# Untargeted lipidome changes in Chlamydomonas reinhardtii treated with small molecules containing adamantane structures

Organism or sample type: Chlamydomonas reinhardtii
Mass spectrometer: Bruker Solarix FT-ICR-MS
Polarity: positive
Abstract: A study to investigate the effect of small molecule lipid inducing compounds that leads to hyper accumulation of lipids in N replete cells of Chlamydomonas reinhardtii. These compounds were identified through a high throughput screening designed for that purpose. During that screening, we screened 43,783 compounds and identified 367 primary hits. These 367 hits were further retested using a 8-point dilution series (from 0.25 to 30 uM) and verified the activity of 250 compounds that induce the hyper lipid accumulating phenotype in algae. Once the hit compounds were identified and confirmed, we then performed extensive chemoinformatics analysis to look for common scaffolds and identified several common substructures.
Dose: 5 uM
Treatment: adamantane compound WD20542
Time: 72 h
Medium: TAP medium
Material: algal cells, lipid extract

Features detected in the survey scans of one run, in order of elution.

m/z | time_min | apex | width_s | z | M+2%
917.461 | 23.89 | 7.5e6 | 19 | 1 | -
577.483 | 23.89 | 5.6e6 | 11 | 1 | -
1515.004 | 23.89 | 5.3e6 | 8 | 1 | 45
821.010 | 23.89 | 2.9e6 | 11 | 2 | -
1777.371 | 23.89 | 2.7e6 | 13 | 1 | 103
383.248 | 23.89 | 2.3e6 | 11 | - | -
796.527 | 23.89 | 2.1e6 | 9 | - | -
1642.297 | 23.89 | 2.0e6 | 10 | - | -
821.145 | 23.89 | 1.9e6 | 11 | 2 | -
1661.034 | 23.90 | 5.9e6 | 15 | 1 | 83
766.427 | 23.90 | 5.8e6 | 11 | 1 | 18
917.390 | 23.90 | 4.8e6 | 31 | 1 | -
1087.452 | 23.90 | 2.9e6 | 11 | - | -
768.555 | 23.91 | 3.5e6 | 10 | 1 | -
970.614 | 23.91 | 1.9e6 | 13 | - | -
752.559 | 23.92 | 8.6e6 | 15 | - | -
750.543 | 23.92 | 7.9e6 | 10 | 1 | -
297.837 | 23.92 | 3.2e6 | 35 | 3 | -
446.712 | 23.92 | 2.1e6 | 25 | - | -
1779.117 | 23.92 | 2.0e6 | 8 | - | -
893.671 | 23.93 | 4.3e6 | 34 | 1 | -
447.749 | 23.93 | 3.9e6 | 36 | 2 | -
978.541 | 23.93 | 3.5e6 | 5 | - | -
980.604 | 23.93 | 3.5e6 | 37 | 1 | -
1870.937 | 23.93 | 2.9e6 | 24 | 1 | -
1873.916 | 23.93 | 2.4e6 | 13 | - | -
897.436 | 23.94 | 4.0e6 | 36 | 1 | -
1644.530 | 23.94 | 2.4e6 | 17 | 1 | 71
893.234 | 23.96 | 4.8e6 | 34 | - | -
1669.990 | 23.96 | 3.0e6 | 3 | - | -
794.590 | 23.96 | 2.3e6 | 20 | - | -
892.475 | 23.97 | 5.7e6 | 18 | - | -
1667.979 | 23.97 | 3.1e6 | 13 | - | -
792.548 | 23.97 | 1.9e6 | 12 | - | -
752.522 | 23.99 | 6.8e6 | 11 | 1 | -
223.381 | 23.99 | 3.2e6 | 34 | - | -
298.179 | 23.99 | 2.5e6 | 33 | - | -
892.979 | 23.99 | 2.3e6 | 15 | - | -
1790.365 | 23.99 | 2.2e6 | 19 | - | -
1340.745 | 23.99 | 2.1e6 | 15 | 1 | -
1483.856 | 23.99 | 2.0e6 | 9 | - | -
892.356 | 24.00 | 5.5e6 | 15 | - | -
734.516 | 24.00 | 2.4e6 | 16 | - | -
893.018 | 24.00 | 2.3e6 | 16 | - | -
1784.945 | 24.01 | 6.7e6 | 11 | - | -
297.830 | 24.01 | 4.8e6 | 35 | 3 | -
894.234 | 24.01 | 3.0e6 | 33 | - | -
1944.604 | 24.01 | 2.7e6 | 7 | - | -
223.376 | 24.01 | 2.6e6 | 35 | - | -
894.165 | 24.01 | 2.6e6 | 27 | - | -
895.302 | 24.02 | 6.9e6 | 36 | 1 | -
297.845 | 24.02 | 4.7e6 | 35 | - | -
978.416 | 24.02 | 3.3e6 | 43 | - | -
297.852 | 24.02 | 2.9e6 | 13 | 3 | -
446.225 | 24.02 | 2.7e6 | 22 | - | -
2233.678 | 24.02 | 2.3e6 | 7 | - | -
951.469 | 24.02 | 2.2e6 | 38 | 1 | 51
1932.028 | 24.03 | 5.1e6 | 7 | - | -
951.565 | 24.03 | 2.9e6 | 19 | 1 | -
1944.642 | 24.03 | 2.9e6 | 7 | - | -
1923.763 | 24.03 | 2.9e6 | 7 | - | -
1872.069 | 24.03 | 1.9e6 | 11 | - | -
893.871 | 24.04 | 4.2e6 | 19 | - | -
893.978 | 24.04 | 3.6e6 | 16 | 1 | -
894.016 | 24.04 | 3.2e6 | 19 | 1 | -
1790.656 | 24.04 | 2.5e6 | 8 | - | -
1340.248 | 24.04 | 1.9e6 | 12 | 1 | 43
1554.433 | 24.06 | 6.5e6 | 11 | - | -
897.524 | 24.06 | 5.4e6 | 39 | 1 | -
892.865 | 24.06 | 2.9e6 | 19 | - | -
1510.873 | 24.06 | 2.0e6 | 7 | - | -
777.468 | 24.07 | 2.8e6 | 15 | - | -
776.516 | 24.08 | 2.9e6 | 17 | - | -
1555.180 | 24.08 | 1.9e6 | 7 | - | -
1554.719 | 24.09 | 8.5e6 | 5 | - | -
777.864 | 24.09 | 2.4e6 | 11 | 2 | -
734.471 | 24.09 | 2.0e6 | 27 | 1 | -
1936.235 | 24.10 | 5.6e6 | 7 | - | -
1932.068 | 24.10 | 5.1e6 | 3 | - | -
1087.482 | 24.10 | 4.3e6 | 3 | - | -
1556.190 | 24.10 | 3.7e6 | 7 | 1 | -
1641.862 | 24.11 | 8.6e6 | 8 | 1 | -
1640.863 | 24.11 | 5.1e6 | 5 | - | -
978.561 | 24.11 | 4.0e6 | 7 | 1 | -
752.476 | 24.12 | 4.4e6 | 27 | 1 | -
663.407 | 24.13 | 8.6e6 | 10 | 1 | 15
777.969 | 24.13 | 6.2e6 | 11 | 2 | -
776.468 | 24.13 | 4.6e6 | 15 | - | -
680.439 | 24.13 | 4.6e6 | 5 | 1 | -
447.766 | 24.13 | 2.4e6 | 7 | - | -
1483.956 | 24.14 | 4.2e6 | 24 | 1 | 78
778.093 | 24.14 | 3.7e6 | 10 | 2 | -
1640.717 | 24.14 | 2.8e6 | 3 | 1 | -
1644.773 | 24.14 | 2.5e6 | 7 | 1 | 62
751.531 | 24.14 | 2.4e6 | 7 | - | -
1640.466 | 24.14 | 2.1e6 | 10 | - | -
1555.116 | 24.14 | 1.9e6 | 5 | - | -
1788.840 | 24.16 | 4.9e6 | 3 | - | -
1669.042 | 24.16 | 4.4e6 | 12 | 1 | -
663.354 | 24.16 | 4.3e6 | 12 | 1 | -
1613.943 | 24.16 | 4.2e6 | 8 | 1 | 98
1558.206 | 24.16 | 2.2e6 | 10 | - | -
446.803 | 24.17 | 7.8e6 | 24 | 2 | -
1647.743 | 24.17 | 7.4e6 | 5 | 1 | 90
680.464 | 24.17 | 7.2e6 | 11 | 1 | -
748.416 | 24.17 | 4.9e6 | 13 | - | -
1647.485 | 24.17 | 4.8e6 | 9 | 1 | 93
1601.901 | 24.17 | 3.9e6 | 8 | 1 | 70
753.551 | 24.17 | 3.9e6 | 9 | - | -
297.878 | 24.17 | 3.7e6 | 23 | 3 | -
778.562 | 24.17 | 3.7e6 | 7 | 1 | -
1342.864 | 24.17 | 3.7e6 | 9 | 1 | 57
939.426 | 24.18 | 5.6e6 | 9 | 1 | -
1509.966 | 24.18 | 5.3e6 | 14 | 1 | 73
1785.846 | 24.18 | 5.2e6 | 3 | 1 | -
721.489 | 24.18 | 5.0e6 | 11 | 1 | -
1623.002 | 24.18 | 4.5e6 | 10 | 1 | 85
722.511 | 24.18 | 3.7e6 | 12 | 1 | -
760.590 | 24.18 | 2.1e6 | 15 | - | -
575.493 | 24.19 | 4.4e6 | 9 | - | -
1435.888 | 24.19 | 3.3e6 | 9 | 1 | -
939.349 | 24.19 | 3.1e6 | 10 | 1 | -
856.566 | 24.19 | 2.6e6 | 9 | 1 | -
840.633 | 24.19 | 2.5e6 | 9 | - | -
1410.924 | 24.20 | 8.7e6 | 8 | 1 | 56
386.285 | 24.20 | 8.2e6 | 7 | 2 | -
960.533 | 24.20 | 5.9e6 | 9 | 1 | 26
1434.972 | 24.20 | 4.6e6 | 7 | 1 | 51
1410.823 | 24.20 | 4.5e6 | 8 | 1 | 66
386.321 | 24.20 | 3.7e6 | 8 | 2 | -
960.454 | 24.20 | 3.5e6 | 9 | 1 | -
1532.030 | 24.20 | 3.4e6 | 7 | 1 | 48
1526.619 | 24.20 | 3.1e6 | 7 | 1 | 48
480.281 | 24.20 | 2.0e6 | 8 | - | -
257.518 | 24.20 | 1.9e6 | 7 | - | -
776.557 | 24.21 | 8.7e6 | 9 | 1 | -
1528.976 | 24.21 | 5.8e6 | 3 | - | -
887.540 | 24.21 | 3.9e6 | 11 | - | -
885.493 | 24.21 | 3.6e6 | 6 | 1 | -
734.542 | 24.21 | 2.9e6 | 21 | - | -
1690.844 | 24.21 | 2.8e6 | 3 | 1 | 54
664.405 | 24.21 | 2.6e6 | 6 | - | -
575.472 | 24.21 | 2.5e6 | 11 | - | -
802.598 | 24.21 | 2.4e6 | 15 | - | -
1626.024 | 24.21 | 2.3e6 | 12 | - | -
680.430 | 24.21 | 2.3e6 | 3 | - | -
374.241 | 24.21 | 2.1e6 | 12 | - | -
1486.963 | 24.21 | 2.0e6 | 19 | 1 | -
1694.006 | 24.21 | 1.9e6 | 5 | 1 | -
388.269 | 24.21 | 1.9e6 | 17 | - | -
386.277 | 24.22 | 4.8e6 | 7 | 2 | -
1088.485 | 24.22 | 3.2e6 | 6 | - | -
749.419 | 24.22 | 2.5e6 | 13 | - | -
1394.995 | 24.22 | 2.5e6 | 8 | 1 | -
1811.796 | 24.22 | 2.3e6 | 4 | - | -
1761.986 | 24.22 | 2.0e6 | 11 | 1 | -
633.495 | 24.23 | 4.0e6 | 9 | 1 | -
1531.913 | 24.23 | 3.2e6 | 10 | 1 | -
814.579 | 24.23 | 2.5e6 | 9 | - | -
1296.933 | 24.23 | 2.3e6 | 10 | 1 | -
876.645 | 24.23 | 2.0e6 | 13 | 1 | -
576.496 | 24.23 | 1.9e6 | 9 | - | -
1632.965 | 24.24 | 3.4e6 | 13 | 1 | 84
886.615 | 24.24 | 2.6e6 | 10 | 1 | -
882.581 | 24.24 | 2.5e6 | 8 | - | -
1690.572 | 24.24 | 2.4e6 | 8 | 1 | 56
926.716 | 24.24 | 2.3e6 | 11 | 1 | -
634.527 | 24.26 | 6.6e6 | 14 | 1 | -
917.465 | 24.26 | 6.4e6 | 15 | - | -
910.583 | 24.26 | 4.2e6 | 5 | - | -
1812.070 | 24.26 | 3.9e6 | 11 | 1 | 105
1495.007 | 24.26 | 3.6e6 | 7 | 1 | 47
1393.993 | 24.26 | 2.8e6 | 8 | - | -
911.534 | 24.26 | 2.7e6 | 9 | - | -
888.545 | 24.26 | 2.2e6 | 12 | - | -
434.772 | 24.26 | 1.9e6 | 8 | 2 | -
869.387 | 24.27 | 7.9e6 | 10 | 1 | -
870.454 | 24.27 | 6.0e6 | 11 | - | -
748.461 | 24.27 | 2.9e6 | 7 | - | -
714.489 | 24.27 | 2.3e6 | 9 | - | -
903.536 | 24.27 | 2.1e6 | 11 | 1 | -
1766.002 | 24.27 | 1.9e6 | 11 | 1 | -
730.507 | 24.28 | 6.8e6 | 7 | - | -
434.738 | 24.28 | 3.4e6 | 11 | 2 | -
910.459 | 24.28 | 3.3e6 | 8 | 1 | -
960.593 | 24.28 | 2.4e6 | 6 | - | -
1533.829 | 24.28 | 2.3e6 | 6 | 1 | -
468.865 | 24.29 | 5.5e6 | 15 | - | -
312.255 | 24.29 | 5.1e6 | 16 | 3 | -
730.441 | 24.29 | 4.5e6 | 15 | 1 | -
918.465 | 24.29 | 3.8e6 | 15 | - | -
684.168 | 24.29 | 3.0e6 | 3 | - | -
941.593 | 24.30 | 5.4e6 | 13 | 1 | -
910.532 | 24.30 | 5.4e6 | 9 | - | -
748.500 | 24.30 | 5.3e6 | 7 | - | -
752.562 | 24.30 | 4.8e6 | 4 | - | -
684.188 | 24.30 | 4.5e6 | 21 | - | -
1927.950 | 24.30 | 4.3e6 | 63 | - | -
1829.171 | 24.30 | 2.0e6 | 7 | 1 | 59
663.420 | 24.31 | 4.7e6 | 4 | - | -
750.546 | 24.31 | 2.4e6 | 7 | - | -
734.551 | 24.31 | 1.9e6 | 5 | - | -
234.156 | 24.32 | 6.1e6 | 4 | - | -
634.509 | 24.32 | 3.1e6 | 9 | - | -
731.488 | 24.32 | 2.3e6 | 14 | - | -
1479.965 | 24.32 | 2.0e6 | 23 | 1 | 49
1553.085 | 24.32 | 1.9e6 | 16 | 1 | -
370.232 | 24.33 | 2.0e6 | 28 | 2 | -
740.399 | 24.34 | 5.1e6 | 21 | 1 | -
788.573 | 24.34 | 4.0e6 | 3 | - | -
893.480 | 24.34 | 3.6e6 | 5 | - | -
742.511 | 24.34 | 2.5e6 | 25 | - | -
740.446 | 24.36 | 6.1e6 | 25 | 1 | 15
730.486 | 24.36 | 4.4e6 | 15 | - | -
1658.524 | 24.36 | 2.7e6 | 16 | 1 | 46
917.519 | 24.36 | 2.6e6 | 7 | - | -
686.185 | 24.37 | 2.8e6 | 17 | - | -
937.320 | 24.38 | 3.1e6 | 17 | - | -
685.187 | 24.38 | 2.8e6 | 23 | - | -
941.420 | 24.38 | 2.8e6 | 25 | - | -
941.493 | 24.39 | 6.6e6 | 15 | 1 | -
469.306 | 24.39 | 6.4e6 | 15 | - | -
1662.064 | 24.39 | 3.1e6 | 20 | 1 | -
1758.610 | 24.39 | 3.0e6 | 12 | - | -
1854.510 | 24.40 | 8.2e6 | 13 | 1 | 72
936.796 | 24.40 | 6.0e6 | 16 | 1 | -
1855.717 | 24.40 | 5.9e6 | 7 | - | -
234.174 | 24.40 | 4.9e6 | 10 | - | -
234.169 | 24.40 | 4.5e6 | 9 | - | -
187.336 | 24.40 | 3.5e6 | 11 | - | -
312.249 | 24.40 | 3.3e6 | 13 | - | -
1758.118 | 24.40 | 3.2e6 | 13 | - | -
187.340 | 24.40 | 2.8e6 | 11 | - | -
312.561 | 24.40 | 2.7e6 | 11 | - | -
937.279 | 24.40 | 2.6e6 | 15 | - | -
468.850 | 24.40 | 2.4e6 | 5 | 2 | -
312.869 | 24.40 | 1.9e6 | 15 | - | -
936.199 | 24.41 | 3.4e6 | 13 | - | -
936.961 | 24.41 | 2.0e6 | 9 | - | -
234.419 | 24.41 | 2.0e6 | 13 | - | -
1855.840 | 24.42 | 7.0e6 | 11 | 1 | -
942.563 | 24.42 | 3.2e6 | 12 | - | -
1004.663 | 24.42 | 2.8e6 | 13 | - | -
2315.228 | 24.42 | 2.6e6 | 8 | - | -
187.333 | 24.42 | 2.2e6 | 9 | - | -
2217.317 | 24.42 | 2.1e6 | 7 | - | -
1856.715 | 24.43 | 4.4e6 | 11 | - | -
234.411 | 24.43 | 4.3e6 | 13 | - | -
187.334 | 24.43 | 2.8e6 | 10 | - | -
2315.971 | 24.43 | 2.3e6 | 7 | 1 | -
312.239 | 24.44 | 5.8e6 | 9 | - | -
187.330 | 24.44 | 3.6e6 | 11 | - | -
252.214 | 24.44 | 2.4e6 | 8 | 3 | -
252.190 | 24.44 | 2.1e6 | 11 | - | -
873.513 | 24.45 | 7.5e6 | 3 | - | -
312.194 | 24.45 | 6.1e6 | 17 | 3 | -
234.406 | 24.45 | 4.8e6 | 14 | - | -
468.766 | 24.45 | 4.3e6 | 16 | 2 | -
187.327 | 24.45 | 3.5e6 | 15 | - | -
156.109 | 24.45 | 3.3e6 | 12 | - | -
2314.743 | 24.45 | 2.5e6 | 8 | 1 | -
1854.834 | 24.47 | 5.3e6 | 15 | - | -
435.781 | 24.48 | 7.3e6 | 13 | 2 | -
871.695 | 24.48 | 2.5e6 | 14 | - | -
756.669 | 24.48 | 2.0e6 | 5 | - | -
941.560 | 24.50 | 5.1e6 | 12 | - | -
814.480 | 24.50 | 4.4e6 | 16 | 1 | -
936.891 | 24.50 | 3.5e6 | 13 | - | -
468.857 | 24.50 | 3.0e6 | 7 | - | -
312.565 | 24.50 | 2.1e6 | 8 | - | -
378.303 | 24.51 | 4.4e6 | 3 | 2 | -
841.648 | 24.51 | 4.4e6 | 13 | - | -
799.594 | 24.51 | 2.9e6 | 9 | - | -
468.266 | 24.52 | 7.2e6 | 19 | - | -
1790.105 | 24.52 | 5.6e6 | 13 | 1 | 58
962.637 | 24.52 | 2.9e6 | 11 | 1 | -
1789.134 | 24.52 | 2.3e6 | 9 | - | -
1717.138 | 24.52 | 1.9e6 | 5 | 1 | 78
622.610 | 24.53 | 2.0e6 | 11 | - | -
798.591 | 24.54 | 5.3e6 | 8 | - | -
1418.954 | 24.54 | 1.9e6 | 19 | - | -
189.142 | 24.54 | 1.9e6 | 3 | - | -
1649.024 | 24.55 | 3.4e6 | 15 | - | -
252.514 | 24.55 | 2.5e6 | 13 | - | -
1512.081 | 24.55 | 2.4e6 | 13 | - | -
814.418 | 24.55 | 2.3e6 | 14 | 1 | -
757.677 | 24.55 | 2.1e6 | 8 | - | -
1690.139 | 24.55 | 2.0e6 | 7 | - | -
871.175 | 24.55 | 2.0e6 | 7 | - | -
1687.111 | 24.57 | 6.8e6 | 8 | 1 | 49
1504.908 | 24.57 | 5.7e6 | 12 | 1 | -
252.215 | 24.57 | 4.0e6 | 5 | 3 | -
841.571 | 24.57 | 3.8e6 | 10 | 1 | -
1635.064 | 24.57 | 3.4e6 | 8 | 1 | 48
770.597 | 24.57 | 3.2e6 | 7 | 1 | -
798.524 | 24.57 | 2.9e6 | 9 | 1 | -
407.279 | 24.57 | 2.8e6 | 15 | 2 | -
1408.035 | 24.58 | 5.2e6 | 11 | 1 | 50
252.191 | 24.58 | 4.7e6 | 12 | 3 | -
436.322 | 24.58 | 4.4e6 | 13 | - | -
950.556 | 24.58 | 4.3e6 | 9 | 1 | -
872.647 | 24.58 | 3.5e6 | 7 | - | -
252.201 | 24.58 | 2.9e6 | 8 | - | -
1652.031 | 24.58 | 2.3e6 | 17 | - | -
778.541 | 24.58 | 1.9e6 | 9 | - | -
252.185 | 24.59 | 6.1e6 | 9 | 3 | -
1650.028 | 24.59 | 4.6e6 | 17 | - | -
189.141 | 24.59 | 3.6e6 | 11 | - | -
842.652 | 24.59 | 2.5e6 | 13 | - | -
770.536 | 24.59 | 2.1e6 | 7 | - | -
252.180 | 24.60 | 5.5e6 | 13 | - | -
950.482 | 24.60 | 2.6e6 | 17 | - | -
1790.981 | 24.60 | 2.5e6 | 5 | - | -
893.499 | 24.61 | 6.8e6 | 15 | 1 | 20
378.245 | 24.61 | 5.9e6 | 13 | 2 | -
189.137 | 24.61 | 4.9e6 | 13 | - | -
252.174 | 24.61 | 3.8e6 | 13 | 3 | -
174.310 | 24.61 | 3.0e6 | 13 | - | -
871.158 | 24.61 | 2.9e6 | 4 | - | -
841.622 | 24.61 | 2.7e6 | 9 | - | -
870.562 | 24.61 | 2.4e6 | 9 | - | -
759.548 | 24.61 | 2.0e6 | 8 | - | -
189.388 | 24.61 | 2.0e6 | 13 | - | -
579.526 | 24.62 | 5.2e6 | 9 | 1 | -
1610.999 | 24.62 | 3.4e6 | 11 | - | -
1513.088 | 24.62 | 2.9e6 | 14 | - | -
174.313 | 24.62 | 2.7e6 | 7 | - | -
610.529 | 24.62 | 2.6e6 | 13 | 1 | -
637.546 | 24.62 | 2.1e6 | 9 | - | -
768.559 | 24.63 | 7.4e6 | 10 | 1 | -
888.532 | 24.63 | 5.5e6 | 7 | 1 | -
768.497 | 24.63 | 5.1e6 | 7 | 1 | -
1693.147 | 24.63 | 4.6e6 | 12 | 1 | 54
872.664 | 24.63 | 4.4e6 | 3 | - | -
764.528 | 24.63 | 2.6e6 | 11 | 1 | -
290.884 | 24.63 | 2.1e6 | 13 | - | -
1499.041 | 24.63 | 2.0e6 | 7 | - | -
814.587 | 24.64 | 5.3e6 | 9 | 1 | -
174.315 | 24.64 | 4.3e6 | 23 | - | -
740.484 | 24.64 | 4.2e6 | 7 | - | -
436.784 | 24.64 | 3.9e6 | 29 | - | -
1491.994 | 24.64 | 3.9e6 | 8 | - | -
290.866 | 24.64 | 3.2e6 | 11 | - | -
1627.868 | 24.64 | 2.4e6 | 4 | - | -
842.627 | 24.64 | 2.2e6 | 9 | - | -
1519.045 | 24.64 | 2.1e6 | 7 | - | -
844.547 | 24.64 | 2.0e6 | 11 | - | -
1622.024 | 24.65 | 7.7e6 | 9 | 1 | 52
872.721 | 24.65 | 3.6e6 | 7 | - | -
1651.030 | 24.65 | 3.3e6 | 19 | - | -
1464.011 | 24.65 | 2.8e6 | 9 | 1 | -
872.802 | 24.65 | 2.4e6 | 5 | - | -
352.258 | 24.65 | 2.4e6 | 11 | - | -
174.510 | 24.65 | 2.3e6 | 15 | - | -
871.759 | 24.67 | 6.4e6 | 3 | - | -
387.272 | 24.67 | 6.0e6 | 12 | 2 | -
704.433 | 24.67 | 4.8e6 | 15 | 1 | -
774.416 | 24.67 | 4.5e6 | 12 | 1 | -
800.539 | 24.67 | 4.3e6 | 8 | 1 | -
352.246 | 24.67 | 3.7e6 | 11 | 2 | -
1497.025 | 24.67 | 3.6e6 | 9 | 1 | -
1612.002 | 24.67 | 3.6e6 | 12 | 1 | -
887.389 | 24.67 | 2.5e6 | 15 | 1 | -
799.504 | 24.67 | 2.3e6 | 11 | 1 | -
1627.053 | 24.68 | 6.0e6 | 15 | - | -
1525.073 | 24.68 | 5.4e6 | 6 | 1 | 49
1923.812 | 24.68 | 2.9e6 | 51 | - | -
387.300 | 24.68 | 2.9e6 | 9 | - | -
1575.026 | 24.68 | 2.3e6 | 15 | 1 | -
443.741 | 24.68 | 2.3e6 | 12 | 2 | -
1936.292 | 24.69 | 5.8e6 | 74 | - | -
1932.108 | 24.69 | 5.4e6 | 49 | - | -
871.125 | 24.69 | 5.2e6 | 5 | - | -
1557.066 | 24.69 | 2.5e6 | 11 | - | -
1758.040 | 24.70 | 4.8e6 | 12 | 1 | 74
1627.548 | 24.70 | 3.6e6 | 11 | 1 | 49
1473.026 | 24.70 | 3.2e6 | 10 | 1 | -
1447.014 | 24.70 | 3.1e6 | 9 | 1 | -
716.451 | 24.70 | 2.8e6 | 20 | - | -
704.392 | 24.70 | 2.6e6 | 3 | - | -
873.654 | 24.70 | 2.5e6 | 24 | - | -
905.595 | 24.70 | 2.2e6 | 15 | - | -
814.052 | 24.70 | 2.0e6 | 9 | 1 | -
887.460 | 24.71 | 8.2e6 | 13 | 1 | 18
174.317 | 24.71 | 7.8e6 | 7 | - | -
290.878 | 24.71 | 4.7e6 | 6 | - | -
798.542 | 24.71 | 4.3e6 | 7 | 1 | -
872.153 | 24.71 | 3.7e6 | 11 | - | -
1654.074 | 24.71 | 3.2e6 | 11 | 1 | 58
779.544 | 24.71 | 2.9e6 | 14 | 1 | -
1557.101 | 24.71 | 2.6e6 | 6 | 1 | -
436.219 | 24.71 | 2.3e6 | 23 | - | -
870.942 | 24.71 | 2.3e6 | 4 | - | -
1558.129 | 24.71 | 2.2e6 | 6 | - | -
844.599 | 24.71 | 1.9e6 | 12 | - | -
800.608 | 24.72 | 5.5e6 | 11 | 1 | -
690.492 | 24.72 | 4.1e6 | 15 | 1 | -
800.579 | 24.72 | 3.5e6 | 11 | 1 | -
887.517 | 24.73 | 7.9e6 | 7 | - | -
798.569 | 24.73 | 6.1e6 | 23 | 1 | -
